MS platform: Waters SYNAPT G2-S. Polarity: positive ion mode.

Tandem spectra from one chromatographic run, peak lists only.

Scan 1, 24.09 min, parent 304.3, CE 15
productMz:58.1 h:23
productMz:89.6 h:10
productMz:91.1 h:100
productMz:159.6 h:13
productMz:212.2 h:87
productMz:213.2 h:17
productMz:223.0 h:11
productMz:242.7 h:11
productMz:304.2 h:11
productMz:304.3 h:89

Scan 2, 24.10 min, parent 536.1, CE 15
productMz:81.4 h:12
productMz:147.1 h:37
productMz:175.9 h:16
productMz:221.1 h:10
productMz:265.0 h:17
productMz:281.0 h:100
productMz:282.0 h:31
productMz:327.0 h:17
productMz:416.0 h:11
productMz:459.6 h:12

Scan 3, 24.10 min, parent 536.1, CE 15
productMz:147.1 h:23
productMz:147.1 h:33
productMz:265.0 h:10
productMz:281.0 h:100
productMz:281.0 h:35
productMz:282.0 h:36
productMz:283.0 h:22
productMz:327.0 h:11
productMz:327.9 h:11
productMz:415.0 h:15

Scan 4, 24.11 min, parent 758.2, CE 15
productMz:147.1 h:22
productMz:207.0 h:36
productMz:221.1 h:52
productMz:281.0 h:100
productMz:282.0 h:26
productMz:327.0 h:26
productMz:341.0 h:76
productMz:355.1 h:23
productMz:504.1 h:21
productMz:758.2 h:29

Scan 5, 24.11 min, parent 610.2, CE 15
productMz:147.1 h:24
productMz:221.1 h:61
productMz:267.0 h:100
productMz:268.0 h:32
productMz:281.0 h:92
productMz:282.0 h:25
productMz:355.1 h:90
productMz:355.1 h:89
productMz:356.1 h:82
productMz:357.1 h:30

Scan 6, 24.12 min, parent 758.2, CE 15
productMz:147.1 h:36
productMz:207.0 h:38
productMz:221.1 h:33
productMz:281.0 h:100
productMz:282.0 h:42
productMz:327.0 h:21
productMz:341.0 h:67
productMz:415.0 h:22
productMz:429.1 h:30
productMz:758.2 h:23

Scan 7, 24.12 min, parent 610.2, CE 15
productMz:147.1 h:17
productMz:221.1 h:44
productMz:267.0 h:55
productMz:268.0 h:16
productMz:281.0 h:51
productMz:355.1 h:100
productMz:356.1 h:27
productMz:357.1 h:13
productMz:401.0 h:39
productMz:402.0 h:18

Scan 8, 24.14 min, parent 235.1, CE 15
productMz:72.6 h:100
productMz:84.4 h:66
productMz:95.6 h:67
productMz:116.3 h:72
productMz:116.9 h:62
productMz:123.0 h:78
productMz:140.4 h:94
productMz:154.4 h:66
productMz:172.3 h:71
productMz:178.6 h:63

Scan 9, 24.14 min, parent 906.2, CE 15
productMz:147.1 h:41
productMz:207.0 h:42
productMz:221.1 h:68
productMz:267.0 h:39
productMz:281.0 h:30
productMz:341.0 h:75
productMz:355.1 h:100
productMz:356.1 h:40
productMz:429.1 h:92
productMz:906.2 h:30

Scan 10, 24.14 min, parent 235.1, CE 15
productMz:87.0 h:100
productMz:123.1 h:42
productMz:138.9 h:60
productMz:143.0 h:43
productMz:182.6 h:75
productMz:184.2 h:60
productMz:192.2 h:65
productMz:195.2 h:88
productMz:235.1 h:95

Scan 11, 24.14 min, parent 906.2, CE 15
productMz:207.0 h:22
productMz:221.1 h:85
productMz:267.0 h:25
productMz:281.0 h:48
productMz:282.0 h:30
productMz:341.0 h:100
productMz:355.1 h:59
productMz:356.1 h:33
productMz:429.1 h:70
productMz:906.2 h:31

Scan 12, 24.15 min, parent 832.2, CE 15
productMz:147.1 h:22
productMz:207.0 h:36
productMz:221.1 h:36
productMz:267.0 h:37
productMz:281.0 h:53
productMz:282.0 h:23
productMz:341.0 h:21
productMz:355.1 h:100
productMz:356.1 h:43
productMz:832.2 h:27

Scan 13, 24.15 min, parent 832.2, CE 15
productMz:221.1 h:44
productMz:267.0 h:31
productMz:281.0 h:18
productMz:281.0 h:45
productMz:282.0 h:26
productMz:355.1 h:100
productMz:356.1 h:24
productMz:357.1 h:13
productMz:429.1 h:23
productMz:832.2 h:36

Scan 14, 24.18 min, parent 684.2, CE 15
productMz:207.0 h:27
productMz:221.1 h:38
productMz:267.0 h:32
productMz:341.0 h:100
productMz:342.0 h:24
productMz:343.0 h:21
productMz:355.1 h:41
productMz:429.1 h:52
productMz:430.1 h:19
productMz:684.2 h:18

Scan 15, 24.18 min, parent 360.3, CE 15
productMz:59.8 h:8
productMz:91.1 h:48
productMz:92.1 h:7
productMz:251.4 h:6
productMz:268.3 h:100
productMz:269.9 h:5
productMz:298.4 h:6
productMz:322.9 h:8
productMz:360.3 h:22
productMz:360.4 h:61

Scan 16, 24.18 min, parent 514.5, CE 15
productMz:240.3 h:26
productMz:241.3 h:6
productMz:242.3 h:10
productMz:358.9 h:5
productMz:414.6 h:5
productMz:422.5 h:57
productMz:423.4 h:7
productMz:423.5 h:5
productMz:453.0 h:6
productMz:514.5 h:100

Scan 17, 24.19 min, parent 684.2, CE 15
productMz:207.0 h:28
productMz:221.1 h:35
productMz:267.0 h:28
productMz:281.0 h:21
productMz:341.0 h:100
productMz:342.0 h:20
productMz:343.0 h:24
productMz:355.1 h:38
productMz:429.1 h:79
productMz:430.1 h:24

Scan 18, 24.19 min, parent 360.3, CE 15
productMz:91.1 h:17
productMz:173.2 h:3
productMz:205.0 h:4
productMz:226.8 h:3
productMz:268.3 h:30
productMz:269.3 h:13
productMz:270.3 h:3
productMz:279.1 h:4
productMz:360.3 h:100
productMz:360.4 h:4

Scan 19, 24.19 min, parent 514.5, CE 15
productMz:226.2 h:9
productMz:240.3 h:27
productMz:371.1 h:5
productMz:399.2 h:6
productMz:422.5 h:35
productMz:422.5 h:11
productMz:423.5 h:11
productMz:423.5 h:14
productMz:446.7 h:5
productMz:514.5 h:100

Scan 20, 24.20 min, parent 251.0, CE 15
productMz:69.2 h:64
productMz:79.8 h:100
productMz:80.5 h:85
productMz:128.7 h:69
productMz:129.8 h:64
productMz:129.9 h:61
productMz:136.3 h:61
productMz:148.9 h:72
productMz:163.5 h:57
productMz:189.4 h:70

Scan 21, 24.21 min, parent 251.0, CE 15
productMz:69.0 h:74
productMz:102.8 h:77
productMz:106.1 h:61
productMz:108.2 h:94
productMz:115.9 h:89
productMz:139.0 h:100
productMz:142.6 h:53
productMz:165.3 h:83
productMz:219.2 h:83
productMz:238.9 h:53

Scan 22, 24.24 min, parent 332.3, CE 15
productMz:57.4 h:3
productMz:91.1 h:16
productMz:180.7 h:4
productMz:210.2 h:3
productMz:217.0 h:4
productMz:240.3 h:45
productMz:241.3 h:12
productMz:263.4 h:4
productMz:315.4 h:3
productMz:332.3 h:100

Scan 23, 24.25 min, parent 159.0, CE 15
productMz:89.0 h:100
productMz:115.0 h:73
productMz:126.5 h:64
productMz:131.1 h:47
productMz:135.1 h:50
productMz:141.1 h:67
productMz:142.6 h:88
productMz:148.6 h:98
productMz:149.5 h:62
productMz:154.4 h:57

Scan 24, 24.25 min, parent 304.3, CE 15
productMz:72.1 h:15
productMz:91.1 h:24
productMz:91.3 h:14
productMz:149.0 h:9
productMz:191.6 h:13
productMz:212.2 h:13
productMz:213.2 h:20
productMz:223.9 h:16
productMz:236.9 h:15
productMz:304.3 h:100

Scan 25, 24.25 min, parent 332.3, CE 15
productMz:91.1 h:20
productMz:138.9 h:8
productMz:219.0 h:4
productMz:228.2 h:2
productMz:240.3 h:58
productMz:241.3 h:8
productMz:332.3 h:100

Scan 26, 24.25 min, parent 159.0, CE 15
productMz:74.8 h:27
productMz:111.8 h:45
productMz:141.0 h:68
productMz:141.0 h:52
productMz:148.2 h:100
productMz:159.0 h:51

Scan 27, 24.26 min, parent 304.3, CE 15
productMz:91.1 h:38
productMz:91.2 h:8
productMz:92.1 h:21
productMz:109.1 h:12
productMz:157.0 h:6
productMz:212.2 h:100
productMz:213.2 h:9
productMz:255.2 h:8
productMz:269.0 h:22
productMz:304.3 h:57

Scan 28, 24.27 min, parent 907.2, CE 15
productMz:147.1 h:34
productMz:221.1 h:81
productMz:277.5 h:33
productMz:281.0 h:64
productMz:341.0 h:85
productMz:355.1 h:100
productMz:356.1 h:57
productMz:429.1 h:72
productMz:430.1 h:55
productMz:713.6 h:37

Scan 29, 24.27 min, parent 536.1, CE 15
productMz:147.1 h:19
productMz:149.0 h:11
productMz:265.0 h:9
productMz:265.9 h:10
productMz:266.0 h:9
productMz:281.0 h:100
productMz:282.0 h:11
productMz:282.0 h:15
productMz:327.0 h:21
productMz:415.0 h:13

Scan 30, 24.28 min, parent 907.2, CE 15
productMz:73.0 h:33
productMz:221.1 h:100
productMz:281.0 h:62
productMz:282.0 h:35
productMz:341.0 h:91
productMz:342.0 h:45
productMz:355.1 h:90
productMz:356.1 h:36
productMz:429.1 h:95
productMz:907.2 h:42

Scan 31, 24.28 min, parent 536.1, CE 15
productMz:147.1 h:29
productMz:221.1 h:10
productMz:250.0 h:7
productMz:265.0 h:11
productMz:281.0 h:100
productMz:282.0 h:38
productMz:283.0 h:14
productMz:327.0 h:9
productMz:328.0 h:13
productMz:415.0 h:13

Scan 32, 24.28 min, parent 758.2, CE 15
productMz:147.1 h:20
productMz:207.0 h:18
productMz:221.1 h:20
productMz:281.0 h:100
productMz:282.0 h:23
productMz:283.0 h:15
productMz:327.0 h:14
productMz:341.0 h:43
productMz:503.1 h:13
productMz:758.2 h:25

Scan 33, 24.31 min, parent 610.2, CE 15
productMz:221.1 h:33
productMz:222.1 h:12
productMz:267.0 h:49
productMz:268.0 h:11
productMz:281.0 h:46
productMz:282.0 h:16
productMz:355.1 h:100
productMz:356.1 h:37
productMz:401.0 h:12
productMz:610.2 h:13

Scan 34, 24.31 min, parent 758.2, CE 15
productMz:221.1 h:33
productMz:267.0 h:20
productMz:281.0 h:100
productMz:282.0 h:18
productMz:341.0 h:43
productMz:355.1 h:22
productMz:429.1 h:20
productMz:503.1 h:18
productMz:504.1 h:19
productMz:758.2 h:19

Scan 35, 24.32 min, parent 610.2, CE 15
productMz:147.1 h:17
productMz:221.1 h:45
productMz:222.1 h:17
productMz:267.0 h:57
productMz:281.0 h:47
productMz:355.1 h:100
productMz:356.1 h:16
productMz:357.1 h:16
productMz:401.0 h:16
productMz:610.2 h:15

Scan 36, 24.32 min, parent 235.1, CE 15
productMz:55.7 h:87
productMz:57.0 h:66
productMz:58.7 h:100
productMz:63.0 h:50
productMz:64.4 h:68
productMz:70.6 h:69
productMz:95.6 h:61
productMz:97.1 h:52
productMz:126.1 h:65
productMz:129.4 h:88

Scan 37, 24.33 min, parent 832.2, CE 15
productMz:207.0 h:20
productMz:221.1 h:29
productMz:267.0 h:31
productMz:281.0 h:64
productMz:282.0 h:18
productMz:327.0 h:17
productMz:355.1 h:100
productMz:356.1 h:24
productMz:357.1 h:25
productMz:832.2 h:27

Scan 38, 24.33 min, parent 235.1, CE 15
productMz:79.5 h:26
productMz:120.9 h:100
productMz:137.1 h:26
productMz:175.2 h:25
productMz:179.5 h:26
productMz:210.4 h:28
productMz:235.1 h:33

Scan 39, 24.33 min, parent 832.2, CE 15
productMz:73.0 h:19
productMz:221.1 h:50
productMz:281.0 h:78
productMz:282.0 h:16
productMz:341.0 h:30
productMz:355.1 h:100
productMz:356.1 h:51
productMz:357.1 h:22
productMz:415.0 h:16
productMz:429.1 h:26

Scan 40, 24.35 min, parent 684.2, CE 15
productMz:147.1 h:24
productMz:207.0 h:33
productMz:267.0 h:41
productMz:341.0 h:100
productMz:342.0 h:52
productMz:343.0 h:34
productMz:355.1 h:60
productMz:401.0 h:27
productMz:429.1 h:73
productMz:430.1 h:44

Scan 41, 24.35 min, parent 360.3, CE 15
productMz:91.1 h:29
productMz:147.1 h:6
productMz:153.5 h:7
productMz:174.1 h:9
productMz:268.3 h:81
productMz:269.3 h:15
productMz:269.3 h:9
productMz:296.5 h:6
productMz:360.3 h:8
productMz:360.3 h:100

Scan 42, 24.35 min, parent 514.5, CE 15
productMz:130.9 h:8
productMz:240.3 h:19
productMz:287.9 h:20
productMz:422.5 h:53
productMz:422.5 h:31
productMz:463.3 h:9
productMz:474.7 h:13
productMz:478.2 h:8
productMz:514.5 h:31
productMz:514.5 h:100

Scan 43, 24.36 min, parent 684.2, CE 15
productMz:147.1 h:28
productMz:207.0 h:46
productMz:221.1 h:37
productMz:267.0 h:24
productMz:281.0 h:32
productMz:341.0 h:100
productMz:342.0 h:20
productMz:355.1 h:30
productMz:429.1 h:67
productMz:684.2 h:28

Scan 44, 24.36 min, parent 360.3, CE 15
productMz:84.1 h:4
productMz:91.1 h:14
productMz:268.3 h:36
productMz:268.3 h:11
productMz:268.6 h:3
productMz:269.8 h:4
productMz:270.3 h:3
productMz:288.3 h:3
productMz:329.9 h:3
productMz:360.3 h:100

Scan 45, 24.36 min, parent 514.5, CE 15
productMz:69.8 h:4
productMz:91.1 h:7
productMz:189.6 h:5
productMz:226.2 h:5
productMz:240.3 h:26
productMz:268.3 h:11
productMz:422.5 h:86
productMz:423.5 h:20
productMz:485.9 h:6
productMz:514.5 h:100

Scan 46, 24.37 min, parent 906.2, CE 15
productMz:221.1 h:53
productMz:222.1 h:27
productMz:281.0 h:76
productMz:341.0 h:100
productMz:342.0 h:44
productMz:355.1 h:96
productMz:356.1 h:35
productMz:429.1 h:96
productMz:430.1 h:46
productMz:906.2 h:33

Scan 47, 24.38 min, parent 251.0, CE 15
productMz:74.3 h:98
productMz:79.3 h:71
productMz:114.0 h:38
productMz:131.0 h:62
productMz:133.6 h:42
productMz:139.8 h:69
productMz:157.1 h:38
productMz:167.0 h:67
productMz:242.8 h:100
productMz:243.8 h:54

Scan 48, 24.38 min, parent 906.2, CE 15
productMz:207.0 h:16
productMz:221.1 h:46
productMz:267.0 h:27
productMz:281.0 h:78
productMz:341.0 h:66
productMz:355.1 h:100
productMz:356.1 h:16
productMz:429.1 h:91
productMz:430.1 h:23
productMz:906.2 h:41

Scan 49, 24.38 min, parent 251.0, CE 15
productMz:83.4 h:58
productMz:98.2 h:85
productMz:176.3 h:62
productMz:192.6 h:100
productMz:242.8 h:69

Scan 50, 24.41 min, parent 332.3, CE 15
productMz:84.5 h:4
productMz:91.1 h:24
productMz:92.5 h:3
productMz:115.3 h:4
productMz:138.9 h:3
productMz:153.2 h:5
productMz:190.9 h:3
productMz:240.3 h:52
productMz:241.3 h:14
productMz:332.3 h:100

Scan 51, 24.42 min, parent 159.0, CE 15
productMz:50.0 h:55
productMz:76.6 h:55
productMz:84.9 h:43
productMz:87.3 h:43
productMz:101.0 h:43
productMz:119.0 h:100
productMz:126.0 h:86
productMz:131.0 h:55
productMz:136.6 h:50
productMz:145.2 h:43

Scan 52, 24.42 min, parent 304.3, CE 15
productMz:91.1 h:100
productMz:195.0 h:21
productMz:198.5 h:23
productMz:212.2 h:37
productMz:212.2 h:84
productMz:213.2 h:26
productMz:236.0 h:34
productMz:243.3 h:22
productMz:304.3 h:17
productMz:304.3 h:64

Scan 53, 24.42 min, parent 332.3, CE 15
productMz:91.1 h:26
productMz:138.9 h:7
productMz:157.0 h:2
productMz:159.0 h:3
productMz:165.0 h:3
productMz:195.0 h:2
productMz:240.3 h:40
productMz:241.3 h:9
productMz:309.7 h:3
productMz:332.3 h:100

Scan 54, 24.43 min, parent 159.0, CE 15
productMz:70.7 h:45
productMz:81.1 h:100
productMz:87.1 h:88
productMz:91.4 h:45
productMz:115.0 h:67
productMz:127.0 h:52
productMz:131.0 h:55
productMz:141.0 h:91

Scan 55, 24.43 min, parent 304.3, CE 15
productMz:91.1 h:46
productMz:92.1 h:12
productMz:141.5 h:12
productMz:163.0 h:20
productMz:212.2 h:78
productMz:235.1 h:22
productMz:243.9 h:16
productMz:249.4 h:17
productMz:269.0 h:13
productMz:304.3 h:100

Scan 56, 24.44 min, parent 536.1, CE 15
productMz:73.0 h:21
productMz:147.1 h:40
productMz:251.6 h:15
productMz:265.0 h:20
productMz:281.0 h:100
productMz:282.0 h:18
productMz:283.0 h:26
productMz:327.0 h:20
productMz:328.0 h:18
productMz:415.0 h:18

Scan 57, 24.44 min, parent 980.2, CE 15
productMz:221.1 h:45
productMz:281.0 h:100
productMz:282.0 h:24
productMz:341.0 h:79
productMz:342.0 h:23
productMz:355.1 h:58
productMz:356.1 h:22
productMz:429.1 h:28
productMz:430.1 h:37
productMz:980.2 h:37

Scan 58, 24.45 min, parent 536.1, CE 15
productMz:147.1 h:20
productMz:207.0 h:20
productMz:211.6 h:29
productMz:221.1 h:11
productMz:265.0 h:11
productMz:281.0 h:100
productMz:282.0 h:13
productMz:283.0 h:13
productMz:327.0 h:12
productMz:415.0 h:13

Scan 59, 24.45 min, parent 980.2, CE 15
productMz:73.0 h:32
productMz:207.0 h:36
productMz:221.1 h:39
productMz:281.0 h:49
productMz:281.0 h:62
productMz:341.0 h:90
productMz:355.1 h:100
productMz:356.1 h:31
productMz:429.1 h:83
productMz:980.2 h:50

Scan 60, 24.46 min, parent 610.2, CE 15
productMz:73.0 h:16
productMz:147.1 h:32
productMz:221.1 h:48
productMz:267.0 h:70
productMz:281.0 h:59
productMz:355.1 h:100
productMz:356.1 h:57
productMz:357.1 h:27
productMz:401.0 h:23
productMz:610.2 h:24

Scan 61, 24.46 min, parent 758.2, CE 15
productMz:147.1 h:28
productMz:207.0 h:15
productMz:221.1 h:26
productMz:281.0 h:100
productMz:282.0 h:30
productMz:327.0 h:21
productMz:341.0 h:45
productMz:355.1 h:20
productMz:429.1 h:17
productMz:758.2 h:26

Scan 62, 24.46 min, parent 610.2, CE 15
productMz:147.1 h:12
productMz:221.1 h:35
productMz:222.1 h:13
productMz:267.0 h:59
productMz:281.0 h:55
productMz:282.0 h:17
productMz:355.1 h:100
productMz:356.1 h:53
productMz:357.1 h:18
productMz:401.0 h:23

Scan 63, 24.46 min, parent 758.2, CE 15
productMz:147.1 h:13
productMz:207.0 h:15
productMz:221.1 h:23
productMz:281.0 h:100
productMz:282.0 h:20
productMz:341.0 h:36
productMz:355.1 h:13
productMz:415.0 h:21
productMz:429.1 h:22
productMz:758.2 h:31

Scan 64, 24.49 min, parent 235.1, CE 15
productMz:60.0 h:74
productMz:64.5 h:86
productMz:66.4 h:100
productMz:87.3 h:59
productMz:92.6 h:81
productMz:103.7 h:76
productMz:140.3 h:85
productMz:187.6 h:84
productMz:213.5 h:91
productMz:229.0 h:84

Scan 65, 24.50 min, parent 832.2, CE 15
productMz:73.0 h:16
productMz:207.0 h:19
productMz:221.1 h:49
productMz:267.0 h:18
productMz:268.0 h:13
productMz:281.0 h:72
productMz:341.0 h:28
productMz:355.1 h:100
productMz:356.1 h:15
productMz:832.2 h:51

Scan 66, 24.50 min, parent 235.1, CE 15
productMz:112.2 h:38
productMz:113.7 h:71
productMz:117.0 h:54
productMz:139.0 h:33
productMz:143.2 h:40
productMz:164.8 h:48
productMz:185.4 h:67
productMz:195.2 h:31
productMz:217.2 h:65
productMz:235.1 h:100

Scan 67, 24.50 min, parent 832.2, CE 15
productMz:147.1 h:15
productMz:221.1 h:30
productMz:267.0 h:21
productMz:281.0 h:37
productMz:327.0 h:13
productMz:341.0 h:19
productMz:355.1 h:100
productMz:356.1 h:10
productMz:357.1 h:11
productMz:832.2 h:10

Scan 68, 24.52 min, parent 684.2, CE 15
productMz:147.1 h:22
productMz:207.0 h:41
productMz:221.1 h:43
productMz:267.0 h:26
productMz:281.0 h:26
productMz:341.0 h:100
productMz:342.0 h:33
productMz:355.1 h:45
productMz:429.1 h:51
productMz:430.1 h:19

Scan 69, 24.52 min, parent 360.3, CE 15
productMz:91.1 h:28
productMz:182.6 h:4
productMz:199.9 h:4
productMz:202.1 h:5
productMz:268.3 h:35
productMz:268.3 h:15
productMz:331.7 h:3
productMz:350.4 h:4
productMz:354.7 h:3
productMz:360.3 h:100

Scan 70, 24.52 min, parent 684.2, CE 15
productMz:207.0 h:54
productMz:221.1 h:41
productMz:267.0 h:41
productMz:341.0 h:100
productMz:342.0 h:43
productMz:343.0 h:39
productMz:355.1 h:47
productMz:429.1 h:74
productMz:430.1 h:37
productMz:684.2 h:43

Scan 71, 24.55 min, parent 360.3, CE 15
productMz:58.1 h:4
productMz:91.1 h:25
productMz:92.1 h:5
productMz:168.1 h:6
productMz:268.3 h:31
productMz:270.3 h:6
productMz:273.3 h:4
productMz:299.9 h:4
productMz:347.5 h:6
productMz:360.3 h:100

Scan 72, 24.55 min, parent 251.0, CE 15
productMz:71.9 h:79
productMz:90.3 h:85
productMz:115.2 h:77
productMz:124.5 h:93
productMz:129.2 h:80
productMz:132.2 h:97
productMz:172.7 h:80
productMz:193.7 h:81
productMz:197.8 h:100
productMz:251.0 h:77

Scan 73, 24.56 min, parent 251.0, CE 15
productMz:72.2 h:86
productMz:95.8 h:43
productMz:112.5 h:100
productMz:131.0 h:46
productMz:139.1 h:41
productMz:148.8 h:100
productMz:151.0 h:38
productMz:193.7 h:89
productMz:236.2 h:54

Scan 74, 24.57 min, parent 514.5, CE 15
productMz:108.6 h:17
productMz:124.9 h:18
productMz:181.2 h:18
productMz:187.5 h:18
productMz:241.3 h:30
productMz:270.6 h:20
productMz:275.5 h:18
productMz:376.0 h:17
productMz:422.5 h:53
productMz:514.5 h:100

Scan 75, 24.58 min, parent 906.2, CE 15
productMz:221.1 h:100
productMz:281.0 h:97
productMz:341.0 h:99
productMz:342.0 h:37
productMz:355.1 h:45
productMz:355.1 h:80
productMz:356.1 h:42
productMz:429.1 h:92
productMz:430.1 h:59
productMz:906.2 h:48

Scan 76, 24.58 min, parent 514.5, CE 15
productMz:232.2 h:16
productMz:240.3 h:40
productMz:240.3 h:12
productMz:275.9 h:11
productMz:298.7 h:18
productMz:422.5 h:28
productMz:423.5 h:30
productMz:441.0 h:23
productMz:514.5 h:100
productMz:514.5 h:28

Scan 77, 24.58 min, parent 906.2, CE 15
productMz:221.1 h:74
productMz:267.0 h:39
productMz:281.0 h:38
productMz:341.0 h:63
productMz:342.0 h:45
productMz:355.1 h:73
productMz:356.1 h:52
productMz:429.1 h:100
productMz:430.1 h:44
productMz:906.2 h:86

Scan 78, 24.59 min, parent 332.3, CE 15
productMz:62.3 h:3
productMz:91.1 h:22
productMz:92.1 h:3
productMz:132.2 h:3
productMz:138.9 h:5
productMz:240.3 h:42
productMz:240.3 h:9
productMz:241.3 h:18
productMz:332.3 h:3
productMz:332.3 h:100

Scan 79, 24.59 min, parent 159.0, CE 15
productMz:65.0 h:40
productMz:69.1 h:66
productMz:76.7 h:100
productMz:82.1 h:43
productMz:85.0 h:30
productMz:100.8 h:51
productMz:109.2 h:53
productMz:133.0 h:100
productMz:147.0 h:30
productMz:159.0 h:62

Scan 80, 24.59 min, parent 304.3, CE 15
productMz:68.3 h:14
productMz:91.1 h:39
productMz:92.1 h:18
productMz:149.6 h:12
productMz:212.2 h:31
productMz:212.2 h:52
productMz:262.2 h:11
productMz:262.8 h:12
productMz:295.9 h:40
productMz:304.3 h:100

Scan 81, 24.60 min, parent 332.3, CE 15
productMz:91.1 h:30
productMz:92.1 h:5
productMz:138.9 h:7
productMz:240.3 h:61
productMz:241.3 h:11
productMz:261.1 h:3
productMz:272.9 h:4
productMz:332.3 h:100

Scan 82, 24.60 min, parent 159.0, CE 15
productMz:99.0 h:100
productMz:129.6 h:48
productMz:157.1 h:67

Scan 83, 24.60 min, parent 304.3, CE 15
productMz:58.1 h:14
productMz:83.1 h:8
productMz:91.1 h:51
productMz:91.1 h:8
productMz:91.2 h:9
productMz:91.3 h:12
productMz:137.2 h:6
productMz:145.2 h:18
productMz:212.2 h:34
productMz:304.3 h:100

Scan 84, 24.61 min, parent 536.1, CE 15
productMz:86.7 h:10
productMz:147.1 h:29
productMz:221.1 h:16
productMz:281.0 h:100
productMz:282.0 h:13
productMz:283.0 h:14
productMz:327.0 h:32
productMz:328.0 h:15
productMz:341.0 h:10
productMz:433.6 h:11

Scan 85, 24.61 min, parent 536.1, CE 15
productMz:147.1 h:22
productMz:265.0 h:9
productMz:281.0 h:100
productMz:282.0 h:23
productMz:283.0 h:9
productMz:327.0 h:17
productMz:329.0 h:10
productMz:341.0 h:17
productMz:416.0 h:10
productMz:503.1 h:13

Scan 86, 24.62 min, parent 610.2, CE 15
productMz:73.0 h:11
productMz:147.1 h:18
productMz:221.1 h:39
productMz:222.1 h:11
productMz:267.0 h:76
productMz:281.0 h:14
productMz:281.0 h:18
productMz:355.1 h:100
productMz:356.1 h:34
productMz:401.0 h:37

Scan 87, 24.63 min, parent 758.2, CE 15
productMz:147.1 h:16
productMz:207.0 h:21
productMz:221.1 h:23
productMz:281.0 h:100
productMz:282.0 h:23
productMz:327.0 h:19
productMz:341.0 h:47
productMz:342.0 h:17
productMz:503.1 h:22
productMz:758.2 h:23

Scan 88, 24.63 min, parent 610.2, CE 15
productMz:147.1 h:17
productMz:221.1 h:30
productMz:267.0 h:54
productMz:268.0 h:10
productMz:281.0 h:40
productMz:355.1 h:100
productMz:356.1 h:33
productMz:357.1 h:10
productMz:401.0 h:16
productMz:610.2 h:10

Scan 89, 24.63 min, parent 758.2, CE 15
productMz:147.1 h:22
productMz:207.0 h:19
productMz:221.1 h:31
productMz:281.0 h:100
productMz:282.0 h:19
productMz:341.0 h:40
productMz:355.1 h:15
productMz:415.0 h:18
productMz:429.1 h:16
productMz:758.2 h:24

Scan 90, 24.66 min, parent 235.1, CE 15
productMz:59.6 h:80
productMz:67.3 h:83
productMz:75.9 h:74
productMz:90.3 h:75
productMz:103.5 h:75
productMz:113.8 h:78
productMz:142.7 h:84
productMz:164.6 h:100
productMz:209.4 h:89
productMz:225.6 h:95

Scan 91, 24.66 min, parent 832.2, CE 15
productMz:221.1 h:19
productMz:221.1 h:15
productMz:267.0 h:23
productMz:281.0 h:51
productMz:327.0 h:16
productMz:341.0 h:15
productMz:355.1 h:100
productMz:356.1 h:19
productMz:415.0 h:15
productMz:832.2 h:21

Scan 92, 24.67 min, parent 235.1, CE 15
productMz:73.0 h:100
productMz:84.0 h:48
productMz:111.0 h:48
productMz:209.0 h:97

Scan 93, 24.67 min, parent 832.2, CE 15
productMz:147.1 h:18
productMz:221.1 h:55
productMz:267.0 h:37
productMz:281.0 h:64
productMz:327.0 h:14
productMz:341.0 h:22
productMz:355.1 h:100
productMz:356.1 h:25
productMz:832.2 h:20
productMz:832.2 h:19

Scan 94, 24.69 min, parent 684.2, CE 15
productMz:147.1 h:37
productMz:207.0 h:42
productMz:221.1 h:42
productMz:281.0 h:28
productMz:341.0 h:100
productMz:342.0 h:30
productMz:355.1 h:37
productMz:429.1 h:47
productMz:430.1 h:33
productMz:684.2 h:34

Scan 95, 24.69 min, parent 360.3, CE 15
productMz:58.1 h:4
productMz:91.1 h:19
productMz:92.1 h:8
productMz:210.1 h:9
productMz:226.5 h:6
productMz:268.3 h:52
productMz:269.3 h:5
productMz:269.3 h:6
productMz:339.4 h:4
productMz:360.3 h:100

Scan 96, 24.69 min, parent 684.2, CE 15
productMz:207.0 h:27
productMz:221.1 h:36
productMz:281.0 h:25
productMz:325.0 h:16
productMz:341.0 h:100
productMz:342.0 h:35
productMz:355.1 h:32
productMz:429.1 h:54
productMz:430.1 h:38
productMz:684.2 h:17

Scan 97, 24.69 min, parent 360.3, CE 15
productMz:50.1 h:9
productMz:91.1 h:33
productMz:91.4 h:14
productMz:120.6 h:12
productMz:138.9 h:10
productMz:179.4 h:11
productMz:268.3 h:77
productMz:269.3 h:12
productMz:360.3 h:77
productMz:360.4 h:100

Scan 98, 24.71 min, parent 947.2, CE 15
productMz:73.7 h:91
productMz:118.3 h:77
productMz:139.6 h:80
productMz:302.6 h:94
productMz:405.8 h:100
productMz:523.1 h:80
productMz:712.0 h:99
productMz:737.3 h:88
productMz:860.6 h:93
productMz:926.3 h:90

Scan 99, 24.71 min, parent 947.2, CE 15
productMz:469.6 h:45
productMz:528.2 h:50
productMz:605.3 h:50
productMz:643.8 h:100
productMz:687.7 h:52
productMz:719.2 h:65
productMz:747.6 h:63
productMz:777.4 h:65
productMz:820.2 h:38
productMz:862.8 h:40

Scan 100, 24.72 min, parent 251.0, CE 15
productMz:55.1 h:58
productMz:57.8 h:68
productMz:72.7 h:66
productMz:83.0 h:40
productMz:87.9 h:38
productMz:88.4 h:100
productMz:95.6 h:41
productMz:105.7 h:44
productMz:165.8 h:60
productMz:244.2 h:53

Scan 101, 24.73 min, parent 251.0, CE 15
productMz:66.9 h:56
productMz:81.8 h:100
productMz:87.0 h:61
productMz:89.1 h:66
productMz:89.2 h:59
productMz:99.4 h:59
productMz:126.3 h:78
productMz:178.8 h:68
productMz:199.7 h:83
productMz:208.3 h:76

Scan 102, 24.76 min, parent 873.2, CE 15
productMz:77.3 h:55
productMz:79.8 h:59
productMz:109.5 h:62
productMz:351.9 h:66
productMz:437.8 h:84
productMz:462.8 h:72
productMz:565.2 h:72
productMz:650.2 h:54
productMz:674.1 h:100
productMz:862.7 h:54

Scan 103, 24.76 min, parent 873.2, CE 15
productMz:106.4 h:63
productMz:224.5 h:60
productMz:338.1 h:50
productMz:350.0 h:60
productMz:444.0 h:78
productMz:618.6 h:100
productMz:640.1 h:49
productMz:733.1 h:53
productMz:850.0 h:43
productMz:868.9 h:70

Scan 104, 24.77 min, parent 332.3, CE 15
productMz:65.8 h:4
productMz:91.1 h:21
productMz:119.1 h:3
productMz:136.1 h:3
productMz:138.9 h:3
productMz:240.3 h:46
productMz:241.3 h:9
productMz:261.1 h:3
productMz:316.1 h:3
productMz:332.3 h:100

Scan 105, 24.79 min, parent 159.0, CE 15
productMz:97.0 h:56
productMz:101.0 h:100
productMz:117.0 h:90
productMz:129.0 h:81

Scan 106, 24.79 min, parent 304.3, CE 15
productMz:91.1 h:41
productMz:111.1 h:9
productMz:119.1 h:13
productMz:203.0 h:11
productMz:212.2 h:100
productMz:225.4 h:11
productMz:230.2 h:15
productMz:265.0 h:16
productMz:304.3 h:75
productMz:304.3 h:31

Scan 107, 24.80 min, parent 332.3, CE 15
productMz:91.1 h:15
productMz:92.1 h:3
productMz:138.9 h:3
productMz:139.0 h:3
productMz:219.0 h:4
productMz:240.3 h:42
productMz:241.3 h:3
productMz:241.3 h:11
productMz:261.1 h:3
productMz:332.3 h:100

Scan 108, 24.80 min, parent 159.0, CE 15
productMz:101.0 h:62
productMz:118.0 h:74
productMz:121.7 h:43
productMz:130.0 h:54
productMz:131.0 h:100
productMz:141.0 h:40
productMz:143.0 h:51

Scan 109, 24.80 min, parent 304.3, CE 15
productMz:58.1 h:11
productMz:92.1 h:7
productMz:138.9 h:7
productMz:165.0 h:12
productMz:171.0 h:7
productMz:212.2 h:75
productMz:237.5 h:11
productMz:304.3 h:100
productMz:304.3 h:36

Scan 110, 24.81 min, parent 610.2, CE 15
productMz:147.1 h:28
productMz:221.1 h:67
productMz:267.0 h:72
productMz:281.0 h:58
productMz:283.0 h:19
productMz:355.1 h:100
productMz:356.1 h:63
productMz:357.1 h:21
productMz:401.0 h:32
productMz:610.2 h:22

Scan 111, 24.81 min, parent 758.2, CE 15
productMz:207.0 h:21
productMz:221.1 h:29
productMz:281.0 h:100
productMz:282.0 h:16
productMz:327.0 h:19
productMz:341.0 h:21
productMz:341.0 h:15
productMz:429.1 h:22
productMz:503.1 h:15
productMz:758.2 h:18

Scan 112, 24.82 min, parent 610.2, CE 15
productMz:147.1 h:27
productMz:221.1 h:42
productMz:267.0 h:52
productMz:281.0 h:48
productMz:282.0 h:14
productMz:355.1 h:100
productMz:356.1 h:43
productMz:357.1 h:24
productMz:401.0 h:16
productMz:610.2 h:15

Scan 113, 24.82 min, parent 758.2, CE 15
productMz:147.1 h:27
productMz:221.1 h:22
productMz:267.0 h:21
productMz:281.0 h:100
productMz:282.0 h:39
productMz:283.0 h:24
productMz:341.0 h:66
productMz:342.0 h:20
productMz:429.1 h:29
productMz:758.2 h:23

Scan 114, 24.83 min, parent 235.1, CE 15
productMz:54.1 h:42
productMz:65.1 h:51
productMz:79.8 h:46
productMz:91.2 h:48
productMz:99.0 h:49
productMz:99.5 h:61
productMz:161.2 h:64
productMz:164.5 h:47
productMz:177.1 h:45
productMz:210.5 h:100

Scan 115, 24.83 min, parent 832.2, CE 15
productMz:207.0 h:34
productMz:221.1 h:39
productMz:267.0 h:36
productMz:281.0 h:34
productMz:281.0 h:43
productMz:282.0 h:24
productMz:355.1 h:100
productMz:356.1 h:26
productMz:357.1 h:20
productMz:832.2 h:17

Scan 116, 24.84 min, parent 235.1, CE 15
productMz:69.0 h:32
productMz:83.6 h:27
productMz:103.3 h:32
productMz:138.9 h:100
productMz:140.9 h:26
productMz:185.9 h:35
productMz:199.7 h:39
productMz:207.0 h:25
productMz:217.0 h:27
productMz:219.0 h:30

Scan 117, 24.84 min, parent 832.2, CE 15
productMz:147.1 h:25
productMz:221.1 h:47
productMz:267.0 h:28
productMz:281.0 h:39
productMz:281.0 h:54
productMz:341.0 h:29
productMz:355.1 h:100
productMz:356.1 h:44
productMz:832.2 h:36
productMz:832.2 h:22

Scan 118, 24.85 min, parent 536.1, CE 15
productMz:80.3 h:11
productMz:147.1 h:13
productMz:281.0 h:100
productMz:282.0 h:21
productMz:283.0 h:11
productMz:299.9 h:10
productMz:314.2 h:11
productMz:326.0 h:15
productMz:327.0 h:17
productMz:530.4 h:15
